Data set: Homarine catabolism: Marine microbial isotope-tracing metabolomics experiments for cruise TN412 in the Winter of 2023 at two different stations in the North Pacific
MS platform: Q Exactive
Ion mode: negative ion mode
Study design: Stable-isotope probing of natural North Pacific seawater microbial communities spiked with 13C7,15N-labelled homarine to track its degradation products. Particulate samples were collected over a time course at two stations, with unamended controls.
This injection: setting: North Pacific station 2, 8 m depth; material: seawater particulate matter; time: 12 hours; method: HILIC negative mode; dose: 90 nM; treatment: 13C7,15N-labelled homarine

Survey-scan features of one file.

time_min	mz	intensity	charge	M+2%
14.59	119.035	5.0e4	-	-
14.59	259.023	4.9e4	-	-
14.61	280.906	1.0e5	-	-
14.61	206.952	8.5e4	-	-
14.62	132.019	4.6e4	-	-
14.64	61.027	6.6e4	-	-
14.64	190.918	6.0e4	-	-
14.64	159.030	4.7e4	-	-
14.64	243.100	4.3e4	-	-
14.65	129.030	4.2e4	-	-
14.72	76.987	1.8e5	-	-
14.75	286.889	5.2e4	-	-
14.76	223.046	5.2e4	-	-
14.78	61.017	1.9e5	-	-
14.78	190.974	5.8e4	-	-
14.78	150.959	4.7e4	-	-
14.79	222.930	6.7e4	-	-
14.79	148.062	4.6e4	-	-
14.82	244.903	4.8e4	-	-
14.84	71.013	4.3e4	-	-
14.87	84.027	4.9e4	-	-
14.89	118.941	1.9e5	-	-
14.89	61.036	7.0e4	-	-
14.90	200.986	1.7e5	-	-
14.93	103.998	4.6e5	-	-
14.93	158.007	1.9e5	-	-
14.95	162.067	3.6e5	-	-
14.96	107.043	4.2e5	-	-
15.01	174.937	4.4e5	-	-
15.01	95.951	4.3e5	-	-
15.02	81.952	3.7e5	-	-
15.04	124.024	2.8e5	-	-
15.07	100.959	4.4e5	-	-
15.07	97.030	4.3e5	-	-
15.07	96.889	4.0e5	-	-
15.07	96.870	3.6e5	-	-
15.07	315.865	3.5e5	-	-
15.07	332.838	2.6e5	-	-
15.10	61.115	3.6e5	-	-
15.12	91.021	4.6e5	-	-
